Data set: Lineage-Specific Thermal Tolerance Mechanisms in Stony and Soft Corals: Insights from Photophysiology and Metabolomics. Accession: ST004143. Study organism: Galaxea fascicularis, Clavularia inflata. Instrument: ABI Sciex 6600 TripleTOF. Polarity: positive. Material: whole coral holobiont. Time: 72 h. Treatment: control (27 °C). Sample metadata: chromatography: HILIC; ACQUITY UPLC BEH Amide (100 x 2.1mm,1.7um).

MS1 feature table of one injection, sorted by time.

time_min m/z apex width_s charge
1.87 171.117 1.6e6 9 -
1.87 938.585 1.4e6 16 -
1.87 515.319 1.4e6 7 -
1.87 263.237 1.2e6 5 -
1.87 281.267 1.2e6 7 -
1.87 183.117 1.1e6 4 -
1.89 239.179 8.9e6 6 1
1.89 780.635 7.4e6 6 1
1.89 215.179 7.0e6 7 1
1.89 535.288 5.5e6 6 1
1.89 794.650 4.8e6 6 1
1.89 331.227 4.5e6 7 -
1.89 275.200 3.6e6 7 -
1.89 654.454 3.1e6 5 -
1.89 618.581 2.5e6 9 -
1.89 604.479 1.7e6 5 -
1.89 820.617 1.4e6 30 -
1.89 131.086 1.4e6 7 -
1.89 117.070 1.3e6 7 -
1.89 145.101 1.3e6 7 -
1.89 614.588 1.1e6 4 -
1.90 88.956 1.5e7 17 -
1.90 282.279 8.9e6 7 1
1.90 89.068 7.5e6 14 -
1.90 259.206 7.2e6 7 1
1.90 229.195 6.4e6 6 1
1.90 347.222 5.0e6 7 -
1.90 530.333 4.9e6 6 1
1.90 542.333 3.9e6 4 1
1.90 241.195 3.8e6 6 -
1.90 626.461 3.6e6 5 1
1.90 230.140 3.0e6 76 -
1.90 173.132 2.9e6 7 -
1.90 213.164 2.7e6 5 -
1.90 590.463 2.5e6 6 -
1.90 353.269 2.2e6 8 -
1.90 300.290 2.2e6 7 -
1.90 89.179 1.8e6 16 -
1.90 600.571 1.7e6 8 -
1.90 825.606 1.7e6 22 -
1.90 817.600 1.6e6 15 -
1.90 544.344 1.4e6 4 -
1.90 133.101 1.3e6 5 -
1.90 169.101 1.3e6 6 -
1.90 511.290 1.2e6 7 -
1.91 119.126 1.4e7 3 -
1.91 586.556 7.3e6 8 1
1.91 345.206 4.6e6 7 -
1.91 161.132 2.1e6 8 -
1.91 86.097 2.1e6 79 -
1.91 470.326 1.6e6 5 -
1.91 730.344 1.5e6 3 -
1.91 85.180 1.3e6 5 -
1.91 550.249 1.2e6 7 -
1.92 810.598 1.3e7 14 1
1.92 604.566 1.1e7 9 1
1.92 175.050 6.3e6 38 -
1.92 500.395 2.6e6 12 -
1.92 86.957 2.5e6 25 -
1.92 85.399 2.3e6 19 -
1.92 180.113 1.6e6 49 -
1.92 474.357 1.5e6 3 -
1.92 239.104 1.3e6 9 -
1.93 826.593 6.9e6 28 1
1.93 808.621 6.5e6 32 1
1.93 780.590 3.7e6 32 -
1.93 786.588 3.4e6 16 1
1.93 523.382 1.6e6 29 -
1.93 913.735 1.5e6 12 -
1.93 87.068 1.4e6 28 -
1.93 295.143 1.3e6 6 -
1.94 752.603 6.9e6 9 1
1.94 497.366 6.8e6 11 -
1.94 612.444 3.7e6 7 1
1.94 587.229 3.4e6 8 -
1.94 590.550 3.0e6 7 1
1.94 177.066 2.9e6 35 -
1.94 614.403 2.8e6 7 -
1.94 339.253 2.6e6 3 -
1.94 276.268 1.9e6 12 -
1.94 257.128 1.7e6 8 -
1.94 806.567 1.4e6 26 -
1.94 705.225 1.4e6 47 -
1.94 211.098 1.2e6 21 -
1.94 73.919 1.1e6 7 -
1.95 784.612 9.1e6 34 -
1.95 939.546 6.3e6 9 -
1.95 795.501 5.4e6 6 -
1.95 418.137 4.1e6 9 -
1.95 84.081 4.0e6 12 -
1.95 630.180 3.3e6 9 -
1.95 979.677 3.2e6 11 1
1.95 238.033 2.9e6 8 -
1.95 941.550 2.9e6 9 -
1.95 965.662 2.6e6 10 -
1.95 419.129 2.5e6 7 -
1.95 476.306 1.9e6 10 -
1.95 152.082 1.8e6 64 -
1.95 772.615 1.6e6 8 -
1.95 499.382 1.6e6 9 -
